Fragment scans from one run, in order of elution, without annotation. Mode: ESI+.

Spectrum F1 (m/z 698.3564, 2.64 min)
top (over 60%): 638.3082
high (25 to 60%): 582.2464
mid (5 to 25%): 526.1816, 581.2413, 637.3061, 659.2861
low (up to 5%): 337.0260, 393.0916, 394.0892, 469.1146, 470.1238, 525.1809, 660.2865

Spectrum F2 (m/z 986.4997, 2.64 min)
top (over 60%): 637.3034, 682.3614
mid (5 to 25%): 581.2380, 638.3094, 654.3315, 986.4938
low (up to 5%): 337.0245, 349.2164, 393.0921, 525.1801, 659.2693, 660.2748, 675.2502, 677.2651, 680.1865, 736.3938, 882.3756

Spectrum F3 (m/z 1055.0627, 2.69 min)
top (over 60%): 736.4159
high (25 to 60%): 737.4033, 1055.0709
mid (5 to 25%): 736.4495, 992.8347, 1023.9519, 1023.9949
low (up to 5%): 100.1128, 659.2753

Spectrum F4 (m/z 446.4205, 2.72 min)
top (over 60%): 446.4198
high (25 to 60%): 100.1133
low (up to 5%): 55.0576, 83.0869, 88.1137, 165.0955, 177.1557, 273.1350, 325.2672, 363.1548, 386.1001, 405.3090, 411.3136, 411.3304, 415.1938, 428.3750, 429.2561, 429.3515

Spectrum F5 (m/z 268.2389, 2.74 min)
top (over 60%): 143.1525, 268.2387
high (25 to 60%): 125.1050, 126.0972, 127.0854, 152.1072, 209.1623, 251.1479
mid (5 to 25%): 84.0823, 98.9835, 106.9669, 108.0770, 167.1540, 177.0612, 209.1769, 226.1618, 251.1785, 251.2087

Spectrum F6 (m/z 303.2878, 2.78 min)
top (over 60%): 164.9828, 215.1212
high (25 to 60%): 89.0610, 138.9682, 198.9696, 205.1225
mid (5 to 25%): 107.0759

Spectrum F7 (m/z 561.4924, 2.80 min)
top (over 60%): 561.4868
mid (5 to 25%): 307.2585, 419.3779, 462.3531, 502.2958, 525.4785, 526.3806, 543.4760
low (up to 5%): 254.2229, 295.1762, 372.2527, 381.3044, 391.3572, 400.2824, 405.3677, 462.3906, 501.3004, 544.4280

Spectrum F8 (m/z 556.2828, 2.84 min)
top (over 60%): 539.2547
mid (5 to 25%): 159.0801, 231.0789, 373.1020, 483.1929, 556.2800
low (up to 5%): 107.0503, 131.0868, 175.0166, 209.0305, 223.0592, 225.0601, 253.1267, 268.9926, 281.0568, 355.0680, 357.0753, 371.1061

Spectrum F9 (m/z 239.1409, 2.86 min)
top (over 60%): 239.1406
mid (5 to 25%): 105.0342, 110.0220, 127.0519, 163.0758, 197.0966
low (up to 5%): 59.0521, 59.0569, 170.0820

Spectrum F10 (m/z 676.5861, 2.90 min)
top (over 60%): 676.5845
mid (5 to 25%): 100.1132, 616.1757
low (up to 5%): 83.0882, 102.1299, 132.1384, 184.0716, 279.2201, 279.2322, 378.3365, 559.4712, 577.4801, 616.4238, 640.4531

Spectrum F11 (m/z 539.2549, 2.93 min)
top (over 60%): 539.2537
high (25 to 60%): 159.0783
mid (5 to 25%): 107.0490, 175.0149, 223.1640, 483.1924, 522.4160
low (up to 5%): 141.0685, 231.0839, 253.1204, 253.1361, 440.2533, 504.3958, 504.4148, 522.4261

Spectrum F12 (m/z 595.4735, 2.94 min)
top (over 60%): 595.4694
high (25 to 60%): 560.4764, 578.4829
mid (5 to 25%): 100.1130, 279.2316, 524.4459, 542.4632, 559.4686, 577.4847
low (up to 5%): 59.0632, 297.2451, 319.2005, 391.3570, 405.3762, 406.3737, 436.3593, 437.4021, 593.5795

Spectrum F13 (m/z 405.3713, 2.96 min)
top (over 60%): 322.2117, 363.1593, 387.3267
high (25 to 60%): 147.1141, 180.0699, 241.0216
mid (5 to 25%): 55.0622, 83.0986, 364.0798

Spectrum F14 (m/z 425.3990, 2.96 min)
top (over 60%): 326.2930
high (25 to 60%): 88.1133, 100.1114, 237.1533, 266.1611
mid (5 to 25%): 101.1086, 239.1496, 326.3014

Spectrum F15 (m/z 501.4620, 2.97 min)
top (over 60%): 369.3514
mid (5 to 25%): 59.0601, 116.1096, 184.0721, 441.1838, 441.3098
low (up to 5%): 161.1307, 501.4618

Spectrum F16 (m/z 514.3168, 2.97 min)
top (over 60%): 514.3124
mid (5 to 25%): 100.1140, 119.0859, 415.2206
low (up to 5%): 83.0926, 135.0737, 176.9932, 403.0410, 415.2023, 454.2161

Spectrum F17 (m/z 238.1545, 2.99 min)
top (over 60%): 238.1577
high (25 to 60%): 196.1102, 221.1515
mid (5 to 25%): 84.0830
low (up to 5%): 112.0453, 196.1435

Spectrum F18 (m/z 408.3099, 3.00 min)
top (over 60%): 221.1748, 250.1784, 408.3074
high (25 to 60%): 266.1698
mid (5 to 25%): 81.0191, 149.0252, 150.0871, 178.1162, 195.1272, 206.1493, 222.1869, 248.1571, 334.3070, 362.2976, 391.2924, 406.2901
low (up to 5%): 236.1672, 249.1656

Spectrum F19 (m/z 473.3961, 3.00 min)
top (over 60%): 473.3951
high (25 to 60%): 88.0765, 88.1125
mid (5 to 25%): 59.0628
low (up to 5%): 306.2012

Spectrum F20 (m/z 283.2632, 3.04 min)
top (over 60%): 114.9621, 283.2645
high (25 to 60%): 102.9689, 162.9879, 181.0663, 223.1113, 247.2438, 265.2052, 265.2493
mid (5 to 25%): 55.0571, 154.0912, 161.0438, 171.0179, 180.9849, 182.1317, 223.0407, 227.0838, 227.2093

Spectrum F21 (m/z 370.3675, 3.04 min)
top (over 60%): 88.1143, 370.3628
high (25 to 60%): 88.0771, 100.1143, 208.1598, 311.2932, 325.2874, 329.2422
mid (5 to 25%): 69.0713, 173.1267, 193.1576, 215.1389, 253.1327, 258.1957, 271.1695, 308.2485, 329.2538, 353.3324

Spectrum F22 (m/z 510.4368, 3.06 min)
top (over 60%): 100.1112, 184.0717, 406.2658, 493.3842, 510.4320
high (25 to 60%): 450.2312, 450.2794, 492.3420
mid (5 to 25%): 125.0049, 135.1212, 367.2710, 367.2864, 450.2929, 451.3220

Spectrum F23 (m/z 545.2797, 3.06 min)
top (over 60%): 545.2823
high (25 to 60%): 435.1608, 435.1719
mid (5 to 25%): 229.0026, 265.1833, 303.2264, 485.1125, 485.2198
low (up to 5%): 321.2410

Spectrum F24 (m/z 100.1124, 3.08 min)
top (over 60%): 55.0579, 83.0876, 100.1142
low (up to 5%): 53.0429

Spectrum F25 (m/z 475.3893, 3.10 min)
top (over 60%): 475.3851
high (25 to 60%): 59.0634
mid (5 to 25%): 148.9974
low (up to 5%): 251.0427, 307.1135, 327.2924, 338.2176, 339.2470, 363.1772, 414.3339, 419.2372, 434.2021, 443.2531, 457.3224

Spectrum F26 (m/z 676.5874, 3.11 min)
top (over 60%): 676.5869
high (25 to 60%): 616.4324
mid (5 to 25%): 100.1114, 577.4742, 616.1781
low (up to 5%): 184.0715, 329.2444, 332.2520, 367.2964, 392.2898, 439.3119, 444.3169, 598.4312, 616.1556, 616.4990, 640.4237, 641.4832, 659.4434

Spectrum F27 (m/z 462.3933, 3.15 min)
top (over 60%): 462.3914
mid (5 to 25%): 352.2374, 353.3151, 399.3244, 417.3409, 429.0811
low (up to 5%): 100.1118, 273.1849, 325.0380, 341.0281, 354.2380, 379.1854, 381.3089, 381.3321, 399.3455, 417.2770, 427.2977, 445.1163

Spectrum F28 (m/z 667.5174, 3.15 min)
top (over 60%): 667.5184
mid (5 to 25%): 309.2078, 323.2249, 607.4988
low (up to 5%): 88.0762, 353.2518, 365.2365, 383.2452, 649.4684

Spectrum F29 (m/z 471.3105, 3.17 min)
top (over 60%): 471.3089
mid (5 to 25%): 328.2944, 436.2886, 453.2964
low (up to 5%): 100.1092, 165.0286, 327.2960, 329.2482, 407.2922, 425.3163, 436.3882, 454.2349, 454.3005

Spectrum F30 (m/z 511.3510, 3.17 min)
top (over 60%): 511.3533
high (25 to 60%): 59.0633
mid (5 to 25%): 184.0734
low (up to 5%): 100.1100, 185.0800, 331.2180, 451.2108, 455.1438, 475.3679, 476.4117

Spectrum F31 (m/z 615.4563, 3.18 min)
top (over 60%): 615.4578
mid (5 to 25%): 281.2471, 282.2505, 299.2599, 317.2678, 318.2699, 562.4918, 580.4992, 598.5116
low (up to 5%): 59.0626, 245.2301, 246.2332, 263.2382, 264.2408, 300.2592, 497.2780, 579.4836, 597.4538

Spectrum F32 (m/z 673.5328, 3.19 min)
top (over 60%): 329.2438, 673.5314
mid (5 to 25%): 367.2829, 389.2650, 574.4009, 613.4949
low (up to 5%): 100.1149, 315.2230, 613.3890, 613.4101, 635.4643, 656.4269

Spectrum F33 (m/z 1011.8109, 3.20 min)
top (over 60%): 667.5168, 1011.8069
mid (5 to 25%): 727.5466, 951.6380
low (up to 5%): 309.2053, 401.2479, 595.3851, 602.3818, 620.4980, 635.4803, 635.5034, 667.3694, 727.5184, 951.7292, 951.7621, 951.8136

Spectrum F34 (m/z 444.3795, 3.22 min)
top (over 60%): 444.3791
high (25 to 60%): 59.0636, 324.2310
mid (5 to 25%): 100.1143, 310.2115, 323.2280, 384.2513
low (up to 5%): 83.0884, 88.1130, 309.2089, 315.1770, 383.2420, 384.2797, 384.3077, 399.2417, 399.2528, 427.2453, 427.3102

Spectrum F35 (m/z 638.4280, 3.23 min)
top (over 60%): 638.4252
mid (5 to 25%): 59.0631
low (up to 5%): 100.1129, 415.3167, 526.2186, 582.2393, 582.2763, 621.3088, 636.4101

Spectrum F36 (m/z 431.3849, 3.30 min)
top (over 60%): 431.3831
mid (5 to 25%): 88.1143, 161.0375, 211.1728, 228.1907, 244.1862, 244.2428, 413.3023, 413.3476, 414.2411
low (up to 5%): 59.0645, 100.1147, 149.1281, 173.1397, 211.1580, 227.1552

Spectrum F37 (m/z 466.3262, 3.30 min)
top (over 60%): 466.3282
high (25 to 60%): 431.3044
mid (5 to 25%): 225.0658, 367.3054, 403.3573, 406.2439, 413.3051, 430.3288, 449.1411
low (up to 5%): 127.0885, 431.0831, 449.1270

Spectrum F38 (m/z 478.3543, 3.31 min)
top (over 60%): 88.1136, 478.3488
high (25 to 60%): 88.0768
mid (5 to 25%): 297.1172
low (up to 5%): 149.0247

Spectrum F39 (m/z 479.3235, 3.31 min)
top (over 60%): 479.3225
high (25 to 60%): 88.1130
mid (5 to 25%): 59.0621, 59.0830, 88.0775, 89.1166, 298.9471
low (up to 5%): 89.0797, 89.1232, 253.1509, 272.9193, 421.2437

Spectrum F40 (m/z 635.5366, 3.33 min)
top (over 60%): 635.5383
high (25 to 60%): 355.2184
mid (5 to 25%): 59.0634, 515.3101, 572.3708, 573.3911, 575.3237, 575.4041
low (up to 5%): 88.1140, 100.1151, 337.2074, 373.2287, 455.2823, 573.3606, 575.2362, 575.2598, 590.3641, 617.5128

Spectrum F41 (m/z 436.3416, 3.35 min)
top (over 60%): 149.0239, 391.2844, 436.3463
mid (5 to 25%): 167.0344, 279.1618, 337.1868
low (up to 5%): 71.0870, 84.0832, 88.1094, 113.1260, 113.1362, 121.0273, 127.0890, 149.0661, 353.1936, 382.3168, 395.2930

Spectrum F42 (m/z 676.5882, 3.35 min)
top (over 60%): 676.5848
mid (5 to 25%): 100.1128, 616.1727
low (up to 5%): 83.0869, 184.0716, 391.2827, 444.3834, 559.4457, 559.4747, 577.4797, 616.2031, 616.3204, 616.4214, 616.4404, 640.4328, 641.4468, 659.4896

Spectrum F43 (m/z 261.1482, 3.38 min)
top (over 60%): 98.9761
high (25 to 60%): 99.9797, 140.0030, 158.9972, 159.0331, 159.9997, 160.0330, 219.0871
mid (5 to 25%): 55.9943, 141.0015, 160.0452, 201.0646
low (up to 5%): 201.0265, 201.0485

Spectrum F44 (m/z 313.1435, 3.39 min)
top (over 60%): 91.0540, 149.0234
high (25 to 60%): 313.1470
mid (5 to 25%): 205.0812, 271.9330
low (up to 5%): 65.0374

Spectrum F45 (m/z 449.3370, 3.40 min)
top (over 60%): 449.3376
high (25 to 60%): 59.0634
mid (5 to 25%): 414.3042, 432.3454
low (up to 5%): 414.3545

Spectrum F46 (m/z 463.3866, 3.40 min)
top (over 60%): 59.0605, 380.2017, 403.1999, 445.3949
high (25 to 60%): 88.1177, 100.1145, 336.1949, 337.2334, 342.0220, 445.3785, 446.2025

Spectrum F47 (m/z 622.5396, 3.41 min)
top (over 60%): 622.5338
mid (5 to 25%): 100.1134, 399.3263, 417.3319, 559.4442
low (up to 5%): 184.0704, 207.1723, 279.2276, 279.2409, 353.3209, 523.4413, 539.2427, 541.4590, 559.4860, 577.4810, 577.5115, 587.4417, 604.4511

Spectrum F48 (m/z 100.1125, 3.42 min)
top (over 60%): 55.0577, 83.0872, 100.1142
low (up to 5%): 53.0416, 54.8907

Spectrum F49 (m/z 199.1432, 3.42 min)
top (over 60%): 157.9734, 199.1403
high (25 to 60%): 98.9602, 98.9750, 158.0093
mid (5 to 25%): 157.1328, 181.0201
low (up to 5%): 116.9673, 139.0075, 157.0983

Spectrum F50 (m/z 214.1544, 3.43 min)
top (over 60%): 155.0802, 197.1260, 214.1518
high (25 to 60%): 113.0327, 127.0863
mid (5 to 25%): 85.0365, 85.0457, 113.0370, 113.9501, 131.0765, 154.9720

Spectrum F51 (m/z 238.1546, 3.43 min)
top (over 60%): 84.0820
high (25 to 60%): 112.0507, 154.1009, 179.0703, 196.1376, 238.1582
mid (5 to 25%): 127.0838, 179.0826

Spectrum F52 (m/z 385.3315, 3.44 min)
top (over 60%): 385.3308
mid (5 to 25%): 59.0603, 324.9401, 324.9694, 368.3596
low (up to 5%): 84.0780, 85.1035, 100.1133, 280.9825

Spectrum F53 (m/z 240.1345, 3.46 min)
top (over 60%): 127.0862, 240.1368
mid (5 to 25%): 85.0392, 153.1071, 180.9762, 198.0905, 198.1303
low (up to 5%): 105.0359, 149.0262, 181.1310

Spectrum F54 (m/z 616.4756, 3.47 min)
top (over 60%): 616.4668
mid (5 to 25%): 599.5201
low (up to 5%): 59.0618, 83.0887, 100.1111, 119.0877, 245.2252, 263.2354, 281.2456, 282.2475, 299.2515, 385.3064, 385.3214, 496.1970, 557.1775, 581.2667, 598.5001, 599.4568

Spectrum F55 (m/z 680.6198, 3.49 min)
top (over 60%): 680.6176
high (25 to 60%): 100.1126
mid (5 to 25%): 602.4432, 620.4610, 663.4421
low (up to 5%): 88.1165, 101.1155, 184.0699, 399.3246, 495.2682, 545.4939, 551.3177, 617.4031, 620.3860, 620.4954, 644.4821

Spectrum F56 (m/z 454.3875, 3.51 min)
top (over 60%): 413.2646
high (25 to 60%): 437.3614
mid (5 to 25%): 219.2074, 279.2271, 301.1474, 401.3282, 401.3478, 419.3483, 419.3657
low (up to 5%): 81.0743, 83.0899, 100.1147, 109.1003, 149.1324, 233.2298

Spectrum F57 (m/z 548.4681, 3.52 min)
top (over 60%): 531.2731
mid (5 to 25%): 119.0860, 133.0644, 251.2034, 279.2342, 397.2018, 531.4396, 548.4720
low (up to 5%): 100.1137, 235.1466, 243.1021, 263.1310, 307.1171, 387.2635, 411.1812, 449.3618, 495.4278, 513.4258

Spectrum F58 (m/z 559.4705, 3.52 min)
top (over 60%): 559.4723
mid (5 to 25%): 499.2758, 541.4692
low (up to 5%): 59.0601, 147.1200, 166.0889, 353.3276, 371.3169, 389.3516, 460.3919, 484.3482, 499.3262, 515.3098, 523.4465, 523.4736, 541.4543, 542.3887, 542.4233

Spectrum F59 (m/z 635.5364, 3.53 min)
top (over 60%): 635.5293
mid (5 to 25%): 59.0626, 337.2058, 355.2178, 618.3599, 618.4880
low (up to 5%): 355.1938, 444.3648, 515.2970, 515.3290, 539.3771, 573.3858, 573.8574, 575.4188, 579.2509, 617.4028, 617.4670, 618.3336

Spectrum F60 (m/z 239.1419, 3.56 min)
top (over 60%): 239.1410
high (25 to 60%): 197.0896
mid (5 to 25%): 84.0819, 105.0322, 127.0521, 138.0351, 154.0848, 155.0435, 163.0736, 170.0796
low (up to 5%): 59.0479, 110.0198, 127.0835, 137.0737, 152.0758, 179.0842, 182.1228, 195.1130

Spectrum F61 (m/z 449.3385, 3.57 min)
top (over 60%): 449.3353
high (25 to 60%): 59.0629
mid (5 to 25%): 366.1559
low (up to 5%): 223.0815, 366.1721

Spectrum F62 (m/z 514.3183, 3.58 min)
top (over 60%): 514.3173
mid (5 to 25%): 100.1129, 415.2066
low (up to 5%): 119.0869

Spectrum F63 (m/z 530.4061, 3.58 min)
top (over 60%): 327.2523, 369.2622, 530.4035
high (25 to 60%): 355.2827
mid (5 to 25%): 123.1178, 127.1121, 341.2173, 341.2350, 470.2874, 513.3724
low (up to 5%): 57.0795, 100.1145, 132.1425

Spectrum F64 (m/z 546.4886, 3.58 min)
top (over 60%): 385.2576
high (25 to 60%): 327.2536
mid (5 to 25%): 100.1122, 127.1119, 429.3661, 546.4835
low (up to 5%): 97.1009, 135.0840, 185.1148, 413.2874, 428.3562, 447.3745, 487.2795, 497.3471, 497.3666, 529.3619, 529.3908, 544.5677

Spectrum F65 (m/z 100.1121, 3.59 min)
top (over 60%): 55.0578, 83.0877, 100.1141
low (up to 5%): 53.0407

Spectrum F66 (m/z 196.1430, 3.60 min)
top (over 60%): 113.9506, 154.9767
high (25 to 60%): 69.9617
mid (5 to 25%): 55.9509, 71.9424, 110.0616, 154.1012
low (up to 5%): 112.0480

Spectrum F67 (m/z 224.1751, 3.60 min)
top (over 60%): 224.1752
mid (5 to 25%): 123.0568, 150.0217, 164.1197, 182.1235
low (up to 5%): 123.0489

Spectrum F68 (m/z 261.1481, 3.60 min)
top (over 60%): 98.9746, 158.9982, 159.0329
high (25 to 60%): 140.0020, 141.0033, 160.0060, 201.0540
mid (5 to 25%): 96.9581, 99.9770, 139.0069, 160.0423, 200.0566, 220.0563
low (up to 5%): 99.9837, 159.9953, 160.0349

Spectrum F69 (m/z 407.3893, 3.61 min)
top (over 60%): 407.3857
high (25 to 60%): 365.2380, 389.3737
mid (5 to 25%): 133.1028, 141.0998, 179.0792, 214.9561, 259.0701, 322.1886, 324.2032

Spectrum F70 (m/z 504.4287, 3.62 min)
top (over 60%): 428.3625
high (25 to 60%): 187.1471, 324.2325, 428.3863, 446.3703, 446.3901, 469.3525, 486.3114, 504.4240
mid (5 to 25%): 100.1107, 133.0645, 149.0190, 337.2061, 444.9635
low (up to 5%): 81.0714

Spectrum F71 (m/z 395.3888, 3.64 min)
top (over 60%): 377.3723
high (25 to 60%): 127.0862, 184.0751
mid (5 to 25%): 59.0629, 88.1150, 100.1136, 109.1019, 191.1836, 195.1733, 210.1205, 251.2412, 269.2478, 296.2043, 312.1853, 359.3582, 377.2696, 377.3416, 378.2681

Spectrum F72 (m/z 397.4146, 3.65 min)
top (over 60%): 100.1123, 337.2429, 397.4168
mid (5 to 25%): 59.0632, 83.0898, 88.1110, 298.1787, 298.3155, 323.2315, 379.2924, 379.3394, 380.2621
low (up to 5%): 84.0844, 155.0310, 173.0405, 272.0933, 298.1541, 379.3078

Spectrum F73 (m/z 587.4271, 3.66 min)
top (over 60%): 587.4295
high (25 to 60%): 570.4373
mid (5 to 25%): 59.0636, 170.1185, 383.3133, 398.2924, 527.2746, 570.3862
low (up to 5%): 100.1148, 139.1133, 152.1061, 237.1165, 282.2640, 426.2831, 449.3039, 488.2659, 551.4474, 585.5674

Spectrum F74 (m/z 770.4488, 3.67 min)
top (over 60%): 770.4489
low (up to 5%): 100.1147, 105.0709, 184.0718, 271.1373, 279.0943, 619.3919, 650.1256, 671.2920, 671.3176, 671.3487, 708.2572, 708.4356, 710.3520, 726.4359

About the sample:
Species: Homo sapiens
Study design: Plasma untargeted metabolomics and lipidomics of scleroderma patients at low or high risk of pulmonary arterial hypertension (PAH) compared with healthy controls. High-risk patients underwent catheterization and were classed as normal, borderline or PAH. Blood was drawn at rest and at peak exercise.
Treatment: peak exercise
Clinical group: healthy control
Method: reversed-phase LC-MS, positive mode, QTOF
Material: plasma
Title: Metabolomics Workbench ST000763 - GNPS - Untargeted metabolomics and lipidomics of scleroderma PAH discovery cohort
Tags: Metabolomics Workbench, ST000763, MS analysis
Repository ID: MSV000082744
